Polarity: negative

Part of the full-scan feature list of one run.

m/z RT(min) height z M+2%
125.873 9.77 3.1e1 - -
160.843 9.77 1.4e1 - -
114.933 9.77 1.3e1 - -
198.872 9.77 5.1e0 - -
309.165 9.77 4.1e0 - -
113.925 9.77 4.1e0 - -
174.871 9.78 1.3e1 - -
186.860 9.78 4.1e0 - -
112.945 9.78 2.0e0 - -
144.924 9.78 1.5e1 - -
134.986 9.78 1.2e1 - -
180.870 9.78 4.1e0 - -
109.938 9.78 3.0e0 - -
102.949 9.79 2.2e1 - -
300.872 9.79 6.1e0 - -
125.927 9.80 2.0e1 - -
159.866 9.81 1.1e1 - -
143.869 9.81 6.1e0 - -
225.895 9.81 2.0e0 - -
170.833 9.83 1.3e1 - -
207.839 9.83 1.1e1 - -
135.900 9.83 9.7e0 - -
117.926 9.83 2.7e1 - -
218.863 9.83 8.1e0 - -
128.929 9.83 5.1e0 - -
311.170 9.83 3.0e0 - -
200.855 9.84 1.0e1 - -
187.849 9.84 8.7e0 - -
190.930 9.84 7.1e0 - -
532.287 9.85 1.1e1 - -
146.938 9.86 1.8e1 - -
144.929 9.86 9.1e0 - -
127.872 9.87 2.8e1 - -
197.807 9.87 1.7e1 - -
125.924 9.87 1.6e1 - -
162.980 9.87 1.0e1 - -
250.186 9.87 5.1e0 - -
102.948 9.88 2.5e1 - -
190.829 9.88 3.0e0 - -
160.841 9.89 1.9e1 - -
195.809 9.89 1.7e1 - -
157.868 9.89 1.2e1 - -
584.192 9.89 1.1e1 - -
120.900 9.89 3.0e0 - -
584.211 9.90 1.0e1 - -
168.841 9.90 9.1e0 - -
207.834 9.91 1.5e1 - -
162.838 9.92 1.5e1 - -
129.870 9.93 5.1e0 - -
521.249 9.93 4.1e0 - -
100.933 9.94 2.7e1 - -
114.934 9.94 1.5e1 - -
144.924 9.94 1.3e1 - -
136.892 9.94 8.7e0 - -
163.860 9.95 1.4e1 - -
160.843 9.95 1.2e1 - -
117.928 9.96 2.6e1 - -
127.870 9.96 2.4e1 - -
103.920 9.97 1.5e1 - -
210.945 9.97 5.1e0 - -
125.928 9.98 1.3e1 - -
152.901 9.98 4.1e0 - -
107.912 9.98 2.0e0 - -
134.895 9.99 2.6e1 - -
145.932 10.00 1.4e1 - -
170.834 10.00 1.5e1 - -
118.928 10.00 9.1e0 - -
146.939 10.01 1.4e1 - -
368.971 10.01 6.1e0 - -
144.927 10.04 1.3e1 - -
218.870 10.04 9.8e0 - -
161.856 10.05 1.2e1 - -
101.943 10.05 7.1e0 - -
721.365 10.06 2.7e1 - -
170.830 10.06 1.6e1 - -
137.899 10.06 7.1e0 - -
162.983 10.07 1.3e1 - -
114.930 10.07 1.2e1 - -
127.868 10.08 2.4e1 - -
136.893 10.08 1.3e1 - -
168.834 10.08 7.1e0 - -
178.979 10.09 1.3e1 - -
129.867 10.09 7.0e0 - -
178.865 10.09 4.1e0 - -
675.356 10.10 3.9e1 1 -
162.841 10.10 1.9e1 - -
205.839 10.10 1.1e1 - -
102.946 10.11 3.0e1 - -
161.861 10.11 1.0e1 - -
162.979 10.11 9.1e0 - -
171.931 10.11 5.1e0 - -
126.929 10.11 3.0e0 - -
118.931 10.11 1.0e1 - -
174.876 10.12 1.3e1 - -
146.939 10.13 1.8e1 - -
103.923 10.13 1.0e1 - -
172.869 10.15 9.2e0 - -
118.996 10.15 7.7e0 - -
117.931 10.16 2.7e1 - -
134.894 10.16 1.8e1 - -
112.987 10.16 8.1e0 - -
485.275 10.17 1.9e1 - -
114.931 10.17 1.0e1 - -
100.937 10.19 2.2e1 - -
102.950 10.20 2.2e1 - -
405.273 10.20 1.3e1 - -
339.203 10.20 1.2e1 - -
136.889 10.21 1.5e1 - -
172.826 10.21 1.4e1 - -
170.836 10.22 1.5e1 - -
153.872 10.22 6.1e0 - -
174.871 10.22 1.3e1 - -
207.838 10.22 1.2e1 - -
215.873 10.22 6.1e0 - -
675.362 10.23 2.9e1 - -
162.840 10.23 2.0e1 - -
161.864 10.23 1.5e1 - -
722.382 10.23 9.1e0 - -
112.988 10.24 1.1e1 - -
122.896 10.24 1.0e1 - -
187.856 10.24 8.1e0 - -
485.279 10.25 2.2e1 - -
959.438 10.25 3.0e0 - -
145.927 10.26 9.1e0 - -
197.807 10.27 2.2e1 - -
103.922 10.27 1.4e1 - -
151.873 10.27 1.1e1 - -
123.900 10.27 6.1e0 - -
125.875 10.27 3.6e1 - -
157.872 10.27 8.1e0 - -
100.932 10.28 2.9e1 - -
143.987 10.29 6.1e0 - -
206.974 10.30 1.8e1 - -
118.900 10.30 6.1e0 - -
163.850 10.31 1.2e1 - -
126.891 10.31 2.0e0 - -
102.950 10.32 2.5e1 - -
183.014 10.32 1.2e1 - -
218.867 10.32 1.1e1 - -
134.981 10.32 8.8e0 - -
113.928 10.33 4.1e0 - -
143.993 10.33 4.1e0 - -
124.894 10.33 4.1e0 - -
721.352 10.34 1.4e1 - -
182.866 10.34 6.1e0 - -
168.836 10.35 1.2e1 - -
141.866 10.35 1.1e1 - -
151.876 10.35 5.1e0 - -
160.841 10.36 2.2e1 - -
173.871 10.36 1.3e1 - -
114.936 10.36 1.3e1 - -
339.197 10.36 1.0e1 - -
112.986 10.36 9.1e0 - -
486.284 10.36 7.6e0 - -
206.971 10.37 1.5e1 - -
144.920 10.37 1.2e1 - -
117.931 10.38 2.6e1 - -
125.927 10.38 1.8e1 - -
405.261 10.39 1.3e1 - -
197.809 10.40 2.0e1 - -
134.894 10.41 2.4e1 - -
675.349 10.42 1.9e1 1 -
199.856 10.42 1.0e1 - -
262.850 10.42 7.1e0 - -
218.873 10.42 7.1e0 - -
112.979 10.42 7.1e0 - -
145.924 10.43 1.1e1 - -
134.983 10.43 7.1e0 - -
173.875 10.44 1.2e1 - -
118.919 10.44 1.0e1 - -
145.929 10.44 1.0e1 - -
162.840 10.44 2.1e1 - -
118.993 10.44 6.1e0 - -
187.842 10.45 9.1e0 - -
103.921 10.46 1.2e1 - -
195.812 10.47 2.3e1 - -
122.892 10.47 1.0e1 - -
104.931 10.47 3.0e0 - -
127.872 10.48 2.5e1 - -
127.868 10.49 2.6e1 - -
155.875 10.49 5.1e0 - -
172.827 10.49 1.4e1 - -
101.938 10.49 1.2e1 - -
124.892 10.50 4.1e0 - -
144.924 10.51 1.1e1 - -
418.976 10.52 1.8e1 - -
161.866 10.52 1.6e1 - -
199.807 10.52 1.1e1 - -
474.260 10.52 5.5e0 - -
141.870 10.53 1.0e1 - -
112.984 10.53 6.1e0 - -
125.873 10.54 2.8e1 - -
134.897 10.54 2.4e1 - -
216.854 10.55 1.0e1 - -
205.841 10.55 7.6e0 - -
117.927 10.55 2.8e1 - -
113.928 10.55 5.1e0 - -
118.928 10.56 1.0e1 - -
161.861 10.57 1.0e1 - -
180.874 10.57 5.1e0 - -
134.892 10.58 2.6e1 - -
125.931 10.58 1.8e1 - -
225.814 10.58 6.0e0 - -
206.824 10.58 5.1e0 - -
675.354 10.59 2.5e1 - -
218.868 10.60 1.0e1 - -
144.926 10.60 1.4e1 - -
172.863 10.60 1.0e1 - -
159.870 10.61 9.5e0 - -
118.011 10.61 2.0e0 - -
405.263 10.62 1.4e1 - -
113.932 10.62 4.1e0 - -
100.933 10.63 2.8e1 - -
143.867 10.63 9.1e0 - -
141.867 10.63 8.9e0 - -
157.872 10.63 6.2e0 - -
135.897 10.65 6.1e0 - -
197.805 10.66 2.3e1 - -
102.949 10.66 2.3e1 - -
249.156 10.66 9.1e0 - -
125.926 10.67 1.9e1 - -
137.898 10.67 5.1e0 - -
103.921 10.68 1.3e1 - -
127.873 10.69 3.0e1 - -
134.990 10.69 1.2e1 - -
205.836 10.69 1.0e1 - -
162.979 10.69 1.0e1 - -
200.858 10.69 8.1e0 - -
136.894 10.70 1.2e1 - -
195.811 10.71 2.0e1 - -
118.990 10.71 5.1e0 - -
207.837 10.72 1.4e1 - -
160.844 10.73 2.8e1 - -
265.149 10.73 1.2e1 - -
325.182 10.73 5.3e0 - -
162.841 10.74 2.2e1 - -
161.860 10.74 1.7e1 - -
183.015 10.74 1.5e1 - -
339.193 10.74 8.1e0 - -
112.983 10.75 6.1e0 - -
153.863 10.75 5.1e0 - -
405.270 10.76 1.6e1 - -
172.830 10.76 1.4e1 - -
163.864 10.77 1.5e1 - -
117.928 10.77 3.0e1 - -
197.805 10.79 2.4e1 - -
134.894 10.80 2.7e1 - -
101.924 10.80 8.1e0 - -
188.852 10.80 6.1e0 - -
100.931 10.81 2.5e1 - -
174.870 10.81 1.3e1 - -
207.834 10.81 1.1e1 - -
171.876 10.81 5.1e0 - -
100.935 10.82 2.9e1 - -
160.842 10.82 2.4e1 - -
174.831 10.82 5.9e0 - -
145.933 10.82 9.9e0 - -
134.986 10.82 7.1e0 - -
141.926 10.82 2.0e0 - -
265.149 10.83 1.3e1 - -
168.841 10.83 1.1e1 - -
199.801 10.83 9.7e0 - -
337.206 10.83 6.1e0 - -
160.913 10.83 4.1e0 - -
125.871 10.87 3.0e1 - -
172.829 10.87 2.0e1 - -
146.939 10.88 1.7e1 - -
155.870 10.89 8.1e0 - -
163.846 10.89 7.1e0 - -
141.872 10.90 1.1e1 - -
162.840 10.91 2.6e1 - -
172.865 10.91 9.1e0 - -
160.839 10.92 2.2e1 - -
199.848 10.92 1.3e1 - -
143.991 10.92 9.5e0 - -
272.801 10.92 6.1e0 - -
145.927 10.93 7.8e0 - -
100.932 10.93 2.9e1 - -
206.975 10.93 2.0e1 - -
103.919 10.93 1.0e1 - -
485.289 10.93 1.0e1 - -
123.903 10.93 6.2e0 - -
117.930 10.95 2.6e1 - -
217.869 10.95 1.0e1 - -
136.887 10.97 1.1e1 - -
123.903 10.97 6.2e0 - -
103.924 10.98 1.2e1 - -
127.870 10.98 2.5e1 - -
157.863 10.98 1.0e1 - -
168.838 10.99 1.1e1 - -
183.016 10.99 1.0e1 - -
262.859 10.99 5.1e0 - -
197.808 11.00 2.4e1 - -
144.918 11.01 9.4e0 - -
197.811 11.02 2.1e1 - -
199.804 11.03 1.3e1 - -
186.840 11.03 4.1e0 - -
141.865 11.04 9.8e0 - -
146.933 11.04 1.1e1 - -
173.867 11.04 9.7e0 - -
178.976 11.05 1.0e1 - -
159.869 11.06 1.2e1 - -
114.935 11.09 1.3e1 - -
207.835 11.09 1.1e1 - -
144.920 11.09 1.5e1 - -
134.991 11.09 1.4e1 - -
135.900 11.09 1.1e1 - -
405.269 11.10 2.2e1 - -
206.975 11.10 1.6e1 - -
153.873 11.10 6.6e0 - -
170.835 11.11 2.0e1 - -
151.877 11.11 7.1e0 - -
160.843 11.12 2.5e1 - -
205.831 11.12 9.4e0 - -
195.814 11.15 1.9e1 - -
172.827 11.15 1.5e1 - -
125.928 11.15 1.3e1 - -
112.981 11.15 6.1e0 - -
559.299 11.15 6.1e0 - -
207.839 11.16 1.7e1 - -
136.890 11.16 1.4e1 - -
165.873 11.16 4.1e0 - -
136.894 11.17 1.1e1 - -
122.888 11.19 8.1e0 - -
188.851 11.19 7.1e0 - -
134.892 11.20 2.5e1 - -
197.807 11.20 2.5e1 - -
179.843 11.21 9.1e0 - -
137.005 11.22 3.1e1 - -
206.972 11.22 1.3e1 - -
173.867 11.22 1.1e1 - -
143.863 11.22 5.1e0 - -
118.929 11.23 1.4e1 - -
102.950 11.24 2.1e1 - -
145.933 11.24 1.2e1 - -
124.889 11.24 3.0e0 - -
103.915 11.25 1.0e1 - -
134.984 11.26 8.5e0 - -
172.863 11.27 1.2e1 - -
178.867 11.27 7.1e0 - -
143.987 11.27 6.9e0 - -
127.870 11.28 2.1e1 - -
135.897 11.28 5.1e0 - -
141.859 11.28 5.1e0 - -
118.923 11.29 1.2e1 - -
141.869 11.29 1.1e1 - -
197.810 11.30 3.1e1 - -
161.863 11.30 1.6e1 - -
112.986 11.30 8.1e0 - -
297.152 11.31 2.6e1 - -
170.832 11.31 2.0e1 - -
206.971 11.31 1.2e1 - -
265.151 11.31 3.8e1 - -
137.009 11.31 3.1e1 - -
143.860 11.31 7.1e0 - -
114.939 11.32 1.5e1 - -
122.896 11.32 5.1e0 - -
189.855 11.32 4.1e0 - -
195.815 11.33 1.8e1 - -
405.271 11.34 1.8e1 - -
176.833 11.34 7.1e0 - -
101.932 11.35 7.5e0 - -
339.194 11.35 7.1e0 - -
117.929 11.36 3.2e1 - -
187.851 11.36 1.3e1 - -
123.905 11.36 5.1e0 - -
125.930 11.37 1.5e1 - -
101.939 11.37 1.2e1 - -
311.181 11.37 5.1e0 - -
134.895 11.38 3.0e1 - -
136.900 11.38 1.1e1 - -
179.844 11.38 7.1e0 - -
143.870 11.38 6.1e0 - -
172.833 11.39 1.4e1 - -
145.932 11.39 1.0e1 - -
117.926 11.40 3.0e1 - -
137.008 11.42 3.3e1 - -
195.810 11.42 2.4e1 - -
485.285 11.42 1.0e1 - -
127.873 11.42 1.7e1 - -
168.841 11.42 1.4e1 - -
911.342 11.43 5.1e0 - -
101.945 11.45 7.9e0 - -
205.841 11.47 1.0e1 - -
136.889 11.48 1.4e1 - -
141.870 11.48 1.3e1 - -
101.937 11.49 6.1e0 - -
167.866 11.49 5.1e0 - -
100.930 11.51 2.9e1 - -
172.834 11.52 2.0e1 - -
102.950 11.52 1.9e1 - -
114.936 11.52 1.5e1 - -
189.840 11.53 4.1e0 - -
127.870 11.53 2.4e1 - -
125.925 11.53 1.6e1 - -
122.896 11.53 6.1e0 - -
129.872 11.53 5.1e0 - -
405.271 11.54 1.9e1 - -
146.937 11.54 1.1e1 - -
183.015 11.55 1.2e1 - -
